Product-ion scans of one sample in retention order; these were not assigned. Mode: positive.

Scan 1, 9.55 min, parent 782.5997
above 50% of base peak	184.075
10-50%	782.593 502.297 361.274 185.075 168.077
below 10%	355.149 780.561 779.524 780.599

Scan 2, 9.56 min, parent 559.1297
above 50% of base peak	559.134
10-50%	301.058 373.105 249.150
below 10%	184.071 541.418 222.154 175.117 213.168 372.100

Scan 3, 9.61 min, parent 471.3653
above 50% of base peak	471.365
10-50%	257.249 257.273
below 10%	331.264 209.200 469.308 455.401 165.052 245.124 237.220

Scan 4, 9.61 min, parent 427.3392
above 50% of base peak	427.337
10-50%	409.354
below 10%	215.118 211.152 425.350 425.287 184.070 169.101 293.181 257.114

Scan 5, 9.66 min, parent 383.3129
above 50% of base peak	383.312
10-50%	159.112 381.189 184.071 345.266
below 10%	381.302 381.274 317.658 189.129 235.095

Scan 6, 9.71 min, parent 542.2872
above 50% of base peak	542.289
10-50%	423.179 539.518 421.173 540.520 390.134 299.056 422.168 336.089 109.099

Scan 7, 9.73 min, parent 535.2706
above 50% of base peak	535.267
10-50%	507.269 435.252 533.254 282.276 433.191 493.322
below 10%	447.223 333.164 506.230

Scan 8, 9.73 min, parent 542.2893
above 50% of base peak	542.292
10-50%	421.165 423.185 420.177 299.057 539.525 337.064 390.132 424.170 321.076

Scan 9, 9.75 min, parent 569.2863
above 50% of base peak	569.289
10-50%	567.267
below 10%	287.238 305.249 566.511 184.073 346.306 333.159 265.245 309.226

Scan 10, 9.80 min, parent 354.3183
above 50% of base peak	331.303
10-50%	354.321 313.290 332.307 111.060 295.279 131.090
below 10%	205.200 333.310 184.078

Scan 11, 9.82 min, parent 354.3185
above 50% of base peak	331.301
10-50%	354.317 313.290 332.306 295.284 333.302 349.312 147.083 111.064 129.070

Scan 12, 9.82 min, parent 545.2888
above 50% of base peak	545.288
10-50%	313.072 339.084 421.166
below 10%	388.128 543.263 299.067 340.093 351.086 323.092

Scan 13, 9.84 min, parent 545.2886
above 50% of base peak	545.288
10-50%	339.086 421.166 313.069 403.162 379.115 388.128 325.074
below 10%	422.169 353.101

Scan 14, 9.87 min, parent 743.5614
above 50% of base peak	381.298
10-50%	385.234 382.302 184.074 383.304
below 10%	333.168 743.561 168.083 599.544 482.277

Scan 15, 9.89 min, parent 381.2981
above 50% of base peak	381.298
10-50%	184.075
below 10%	209.131 195.119 363.306 223.150 364.311 125.001 168.079 183.122

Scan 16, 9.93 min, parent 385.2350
above 50% of base peak	385.235 184.075
10-50%	374.306 367.321 364.304 383.299 125.002
below 10%	382.353 176.118 93.072

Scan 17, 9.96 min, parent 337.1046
above 50% of base peak	337.105
10-50%	335.260 293.173
below 10%	335.293 335.324 335.226 149.027 142.124 303.306

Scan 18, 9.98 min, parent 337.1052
above 50% of base peak	337.106
below 10%	335.293 293.172 335.178 208.883 298.236 119.088 335.229 294.165 125.096

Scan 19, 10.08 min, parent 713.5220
above 50% of base peak	184.075
10-50%	713.520 575.500
below 10%	354.243 577.518 157.094 311.261 708.421 450.269 185.078

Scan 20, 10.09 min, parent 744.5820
above 50% of base peak	184.074
10-50%	744.590 741.584 742.574 381.306 185.078
below 10%	741.550 338.283 563.549 111.080

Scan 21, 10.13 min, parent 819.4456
above 50% of base peak	184.074
10-50%	543.268 546.292
below 10%	185.074 547.312 816.480 275.167 341.118 637.553 817.456

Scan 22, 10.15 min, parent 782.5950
above 50% of base peak	184.073
10-50%	185.076 168.082 782.599 780.588
below 10%	502.281 125.002 778.800 311.293 599.547

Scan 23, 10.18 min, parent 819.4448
above 50% of base peak	184.074
10-50%	546.303 423.186 819.444 817.597 816.609 168.078
below 10%	816.485 694.341 437.196

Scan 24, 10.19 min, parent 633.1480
above 50% of base peak	633.148
10-50%	631.406 301.059 477.320 371.101 227.037 373.102 450.409 293.174 545.398

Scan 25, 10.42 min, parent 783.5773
above 50% of base peak	393.299 413.267
10-50%	184.074 394.303 414.273 391.287 301.143 361.276
below 10%	415.270 502.290

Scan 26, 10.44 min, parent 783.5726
above 50% of base peak	393.298 413.267
10-50%	184.074 394.300 414.270 391.281
below 10%	395.304 502.300 415.276 301.145

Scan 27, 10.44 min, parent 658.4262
above 50% of base peak	658.429
10-50%	486.289 228.140 246.149 292.152 413.274
below 10%	219.137 310.168 487.310 491.282

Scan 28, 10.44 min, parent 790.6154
above 50% of base peak	184.075
10-50%	790.617 185.075 104.109 168.082
below 10%	786.606 787.612 788.564 178.109 491.262

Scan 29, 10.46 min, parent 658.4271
above 50% of base peak	658.430
10-50%	246.149 486.282 426.260 598.415 292.154 274.143 538.384
below 10%	228.138 546.305

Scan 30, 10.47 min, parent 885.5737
above 50% of base peak	495.299
10-50%	496.302 413.265 572.394
below 10%	885.577 414.270 883.709 241.185 883.557 493.323

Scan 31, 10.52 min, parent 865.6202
above 50% of base peak	865.622
10-50%	184.077 861.596
below 10%	862.650 108.088 391.277 405.171 280.174 863.571 861.673

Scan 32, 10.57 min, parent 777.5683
above 50% of base peak	184.074 777.569
10-50%	168.080 775.617 774.616
below 10%	486.360 487.358 169.080 185.078 774.531

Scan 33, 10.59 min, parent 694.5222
above 50% of base peak	184.074
10-50%	692.554 692.465 691.521 284.149 550.480 360.327
below 10%	485.174 440.660 413.265

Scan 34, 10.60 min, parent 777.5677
above 50% of base peak	184.075 777.568
10-50%	775.636 168.079
below 10%	774.592 773.599 265.261 764.502 391.283 342.281

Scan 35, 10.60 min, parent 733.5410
above 50% of base peak	733.541
10-50%	184.074
below 10%	253.070 466.290 383.210 413.265 311.260 325.276 235.062 702.521

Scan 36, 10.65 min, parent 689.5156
above 50% of base peak	689.516
10-50%	184.075 549.483
below 10%	355.149 550.491 364.258 548.521 233.233 686.434 664.361

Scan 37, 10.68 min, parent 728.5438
above 50% of base peak	184.074
10-50%	728.540 337.106 546.485 388.201
below 10%	685.431 709.532 725.667 548.491 104.108

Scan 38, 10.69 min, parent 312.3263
above 50% of base peak	312.326
10-50%	255.124 237.112
below 10%	293.173 181.045 149.062 224.115 243.134 310.276 153.057

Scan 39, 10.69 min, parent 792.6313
above 50% of base peak	184.074
10-50%	792.633 185.078 104.104
below 10%	124.999 790.609 132.099 789.654 790.549

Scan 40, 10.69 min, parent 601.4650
above 50% of base peak	601.465
below 10%	599.604 322.165 599.271

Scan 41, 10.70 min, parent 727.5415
above 50% of base peak	184.075
10-50%	546.489 685.433 337.104 727.532 185.075 709.542 388.201 547.486 257.227

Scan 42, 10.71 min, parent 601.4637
above 50% of base peak	601.465
10-50%	599.443
below 10%	598.523 598.595 290.717 173.117 582.329 322.160

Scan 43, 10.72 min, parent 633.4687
above 50% of base peak	633.469
below 10%	631.541 631.462 171.062 98.097 155.066 631.424 575.381 283.247 205.160

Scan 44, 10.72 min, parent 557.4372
above 50% of base peak	557.440
10-50%	554.546 399.311 555.551 311.292
below 10%	554.872 301.296 500.218 555.393 400.297

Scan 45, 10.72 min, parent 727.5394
above 50% of base peak	184.074
10-50%	727.538 685.440 337.104 546.492 686.447 547.500 185.078 708.550 275.241

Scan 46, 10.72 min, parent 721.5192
above 50% of base peak	721.520
10-50%	184.074 685.443 719.515 718.521 577.504
below 10%	708.540 368.315 719.642 272.259

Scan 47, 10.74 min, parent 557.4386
above 50% of base peak	557.439
10-50%	554.547
below 10%	146.987 476.538 173.141 261.948 280.104 555.317 399.312 300.285

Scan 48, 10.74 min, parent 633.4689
above 50% of base peak	633.470
below 10%	631.488 337.101 507.338 268.142 631.434 413.281 631.380 630.407 630.456

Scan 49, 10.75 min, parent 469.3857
above 50% of base peak	469.384
below 10%	467.309

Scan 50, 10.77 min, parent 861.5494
above 50% of base peak	471.238 415.175 749.419 527.301
10-50%	693.359 637.303 694.367 731.415 472.243 750.440

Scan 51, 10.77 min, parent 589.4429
above 50% of base peak	589.443
10-50%	213.079 533.384
below 10%	399.278 587.372 479.260 167.072 127.043 195.073 313.190

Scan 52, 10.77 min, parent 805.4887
above 50% of base peak	184.075
10-50%	471.238 527.299 637.299 528.300 163.114 748.532 693.370 581.240 802.610

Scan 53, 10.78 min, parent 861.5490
above 50% of base peak	527.301 471.236 415.177 749.426 693.363
10-50%	528.302 637.299 694.367 731.411 472.241

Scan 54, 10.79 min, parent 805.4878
above 50% of base peak	184.074
10-50%	527.305 415.178 471.239 472.252 637.294 528.309 581.230 693.370 802.658

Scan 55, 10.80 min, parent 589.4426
above 50% of base peak	589.444
below 10%	213.075 479.260 121.060 337.168 195.065 377.188 111.120 186.083 183.085

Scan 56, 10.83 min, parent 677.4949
above 50% of base peak	677.497
below 10%	674.456 115.085 675.451 156.074 365.134 200.114 551.351 199.093 337.106

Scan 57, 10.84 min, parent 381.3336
above 50% of base peak	381.334
below 10%	185.132 365.320 184.073

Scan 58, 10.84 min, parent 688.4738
above 50% of base peak	251.092 233.080 269.102 688.475
10-50%	631.421 205.087 686.454 519.293 632.420 308.152

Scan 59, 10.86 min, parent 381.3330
above 50% of base peak	381.335
10-50%	379.328 213.169
below 10%	365.318 184.084 185.129 253.193

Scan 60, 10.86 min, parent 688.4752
above 50% of base peak	251.092 688.477 269.104
10-50%	233.083 686.452 325.162 205.085 631.415 187.078 252.097

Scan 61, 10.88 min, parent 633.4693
above 50% of base peak	633.471
below 10%	243.123 127.038 155.069 142.058 259.125 631.501 507.347 200.103 231.125

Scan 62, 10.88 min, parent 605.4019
above 50% of base peak	605.404
10-50%	493.280 603.379 225.078 381.147
below 10%	603.461 207.070 197.079 179.070 161.060

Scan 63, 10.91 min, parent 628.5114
above 50% of base peak	628.507
10-50%	485.341 625.553 225.075 311.293 168.925 121.062 163.113 122.065 626.419

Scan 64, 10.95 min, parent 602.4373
above 50% of base peak	225.077 602.438 207.066
10-50%	545.383 433.256 179.071 189.057 161.060 412.274 493.275

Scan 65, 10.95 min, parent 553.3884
above 50% of base peak	553.390
below 10%	270.279 298.316 551.378 550.628 272.296 551.508 243.081 311.298 551.336

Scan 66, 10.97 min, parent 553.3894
above 50% of base peak	553.391
10-50%	550.627
below 10%	551.368 282.281 270.279 300.290 311.301 333.824 233.106 254.249

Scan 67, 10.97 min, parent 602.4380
above 50% of base peak	602.439
10-50%	225.077 600.426 207.067 179.072 545.380 433.256 493.281 490.313 161.059

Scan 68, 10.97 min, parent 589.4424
above 50% of base peak	589.445
below 10%	337.163 587.418 109.106 122.111 365.212 464.311 215.095 439.774 127.041

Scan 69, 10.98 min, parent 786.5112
above 50% of base peak	786.514
10-50%	184.073 346.170 726.491
below 10%	364.181 272.159 318.174 282.154 614.363 727.498

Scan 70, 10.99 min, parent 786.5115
above 50% of base peak	786.513
10-50%	184.075 346.166 726.489 300.161 328.156 614.364
below 10%	615.383 301.165 554.350

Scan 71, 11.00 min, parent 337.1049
above 50% of base peak	337.108
below 10%	335.174 133.110 335.295 95.082 321.319 293.171 211.095 249.142

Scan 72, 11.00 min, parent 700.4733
above 50% of base peak	700.473
10-50%	320.152 528.331 640.454 321.158 529.340 184.074 302.138 642.464 228.140

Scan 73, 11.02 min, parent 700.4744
above 50% of base peak	700.475
10-50%	320.148 640.453 528.328
below 10%	274.147 292.153 321.152 529.335 302.139 416.204

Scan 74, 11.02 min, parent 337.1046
above 50% of base peak	337.106
below 10%	335.247 335.331 208.117 293.167 223.209

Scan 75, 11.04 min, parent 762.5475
above 50% of base peak	762.549
10-50%	759.575 760.582
below 10%	184.074 647.457 535.329 648.448 168.076 759.414 760.292

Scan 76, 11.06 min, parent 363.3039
above 50% of base peak	284.295
10-50%	363.305 255.208 145.110 175.114 252.186 184.071 168.070 199.150 360.370

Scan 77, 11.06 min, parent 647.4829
above 50% of base peak	647.487
10-50%	645.493
below 10%	337.105 645.408 294.221 261.087 238.100 375.136 264.280 644.477

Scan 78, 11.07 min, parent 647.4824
above 50% of base peak	647.485
10-50%	645.541 337.102 645.488
below 10%	287.138 356.177 100.971 534.314 133.097 333.176

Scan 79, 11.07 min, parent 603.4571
above 50% of base peak	603.461
10-50%	600.425 520.372 601.388
below 10%	225.076 601.445 493.294 378.199 427.386 588.382

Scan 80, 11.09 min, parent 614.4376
above 50% of base peak	614.438
10-50%	502.317 503.316 612.597 390.184 391.193
below 10%	107.966 372.179 260.239 110.099

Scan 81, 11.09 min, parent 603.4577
above 50% of base peak	603.460
10-50%	601.460
below 10%	600.420 545.209 488.298 601.542 433.247 463.302 284.153 199.088

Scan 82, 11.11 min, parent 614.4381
above 50% of base peak	614.439
10-50%	502.313 390.191 503.318
below 10%	337.110 612.591 334.118 316.111 447.245 558.393

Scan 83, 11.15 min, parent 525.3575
above 50% of base peak	522.596 525.356
10-50%	523.595 523.428
below 10%	332.812 97.027 485.813 509.402 381.319 523.666

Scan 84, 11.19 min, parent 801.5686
above 50% of base peak	801.568
10-50%	184.071 146.984 283.111 747.509 97.103 227.196 391.206
below 10%	211.012 798.516

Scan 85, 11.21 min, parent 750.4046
above 50% of base peak	709.380
10-50%	711.378 710.381 712.381
below 10%	748.493 693.358 747.556 746.552 184.075 747.649

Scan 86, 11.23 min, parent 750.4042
above 50% of base peak	709.382
10-50%	710.384 711.379 712.383
below 10%	713.385 184.076 693.350 748.561 695.340 694.354

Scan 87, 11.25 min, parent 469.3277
above 50% of base peak	469.330
below 10%	447.070 467.321 329.183 467.358

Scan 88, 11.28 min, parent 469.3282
above 50% of base peak	469.328
below 10%	369.351 133.103 429.176 467.339 427.359

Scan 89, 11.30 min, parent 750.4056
above 50% of base peak	709.383 711.382
10-50%	710.385 712.384
below 10%	713.385 693.348

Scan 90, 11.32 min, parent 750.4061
above 50% of base peak	709.381 711.381
10-50%	710.384 712.383
below 10%	693.349

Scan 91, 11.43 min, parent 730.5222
above 50% of base peak	279.086 730.522 673.461
10-50%	561.336 207.102 618.393 297.100 674.468 261.073 205.086

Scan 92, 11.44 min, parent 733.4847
above 50% of base peak	733.484
10-50%	279.087 673.465 561.334 730.525 621.361 674.469
below 10%	207.101 235.097 297.097

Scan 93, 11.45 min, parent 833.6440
above 50% of base peak	833.646
10-50%	831.572 184.077
below 10%	776.561 777.563 812.618 829.562

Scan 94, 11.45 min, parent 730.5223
above 50% of base peak	730.521 279.086 261.073 673.462 561.341
10-50%	674.464 184.075 235.096 297.099 618.405

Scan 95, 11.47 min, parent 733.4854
above 50% of base peak	733.485
10-50%	279.085 297.098 673.468
below 10%	730.523 261.075 233.081 561.340 731.520 239.093

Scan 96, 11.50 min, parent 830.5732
above 50% of base peak	828.558 830.572
10-50%	553.379 769.536 554.392 277.109 310.287 768.522 374.154 295.117

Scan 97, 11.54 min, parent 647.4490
above 50% of base peak	647.452
10-50%	535.325 536.329 423.200
below 10%	211.062 229.074 645.491 286.146 189.166 405.186

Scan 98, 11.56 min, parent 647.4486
above 50% of base peak	647.453
10-50%	535.328
below 10%	423.201 536.331 537.341 461.252 591.388 645.489 347.183 424.204

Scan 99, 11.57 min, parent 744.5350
above 50% of base peak	709.383 744.538 742.526
10-50%	632.424 251.091 630.390 633.432 693.348 518.279 205.087

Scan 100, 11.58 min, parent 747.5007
above 50% of base peak	709.380 747.502
10-50%	710.386 251.092 711.384
below 10%	744.540 745.548 205.086 269.102 635.377

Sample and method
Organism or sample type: Tunicata
Instrument: Bruker Maxis qTOF
Preparation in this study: Tunicate extracts analysed on a Bruker Maxis qTOF mass spectrometer.
Sample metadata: setting: South Africa marine collection; method: Bruker Maxis qTOF; material: tunicate extract
Study: South African Tunicate Collection
Keywords: Tunicates
Accession: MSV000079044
